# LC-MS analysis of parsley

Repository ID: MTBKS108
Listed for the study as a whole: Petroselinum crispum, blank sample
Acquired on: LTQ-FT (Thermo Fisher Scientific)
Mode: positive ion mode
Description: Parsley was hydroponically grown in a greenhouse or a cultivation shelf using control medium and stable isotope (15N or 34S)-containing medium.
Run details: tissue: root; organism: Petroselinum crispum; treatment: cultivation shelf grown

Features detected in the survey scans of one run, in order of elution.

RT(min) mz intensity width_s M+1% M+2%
100.63 434.2451 5.8e4 17 34 15
100.63 538.3894 4.2e4 12 41 -
100.63 502.6187 4.2e4 15 - -
100.63 790.5895 3.5e4 20 42 -
100.67 427.3781 2.9e4 15 - -
100.70 614.4841 3.9e4 19 30 -
100.73 614.3057 7.5e4 14 - -
100.73 552.8748 6.8e4 13 - -
100.73 691.0917 6.2e4 17 - -
100.73 1382.1408 3.5e4 12 - -
100.73 394.9137 3.5e4 23 - -
100.73 469.1647 3.1e4 9 - -
100.73 635.4135 3.0e4 38 43 -
100.79 691.1147 4.1e4 8 - -
100.79 552.8942 4.0e4 13 - -
100.82 431.2556 9.2e4 10 36 -
100.82 614.2771 7.6e4 8 - -
100.82 454.3316 6.6e4 10 30 -
100.82 552.8521 6.3e4 12 - -
100.82 286.2165 6.0e4 12 20 -
100.82 598.5016 4.8e4 12 29 -
100.84 440.3161 1.2e5 10 26 -
100.84 479.3269 5.2e4 12 - -
100.84 502.5940 4.7e4 15 - -
100.84 855.4975 4.0e4 8 - -
100.87 892.5731 1.2e5 8 69 24
100.87 834.5674 6.5e4 8 56 -
100.87 913.5021 4.6e4 8 64 -
100.87 498.3215 3.8e4 12 - -
100.87 897.5283 3.7e4 8 54 -
100.87 839.5226 3.0e4 6 - -
100.89 505.2352 1.3e5 14 31 -
100.89 537.3325 7.7e4 16 38 -
100.89 207.1016 4.3e4 14 - -
100.89 489.2615 3.5e4 14 41 -
100.92 570.4578 6.0e4 23 - -
100.92 971.5088 4.7e4 11 - -
100.92 589.4366 3.3e4 36 39 -
100.92 465.3557 3.3e4 22 - -
100.92 425.2801 3.3e4 34 - -
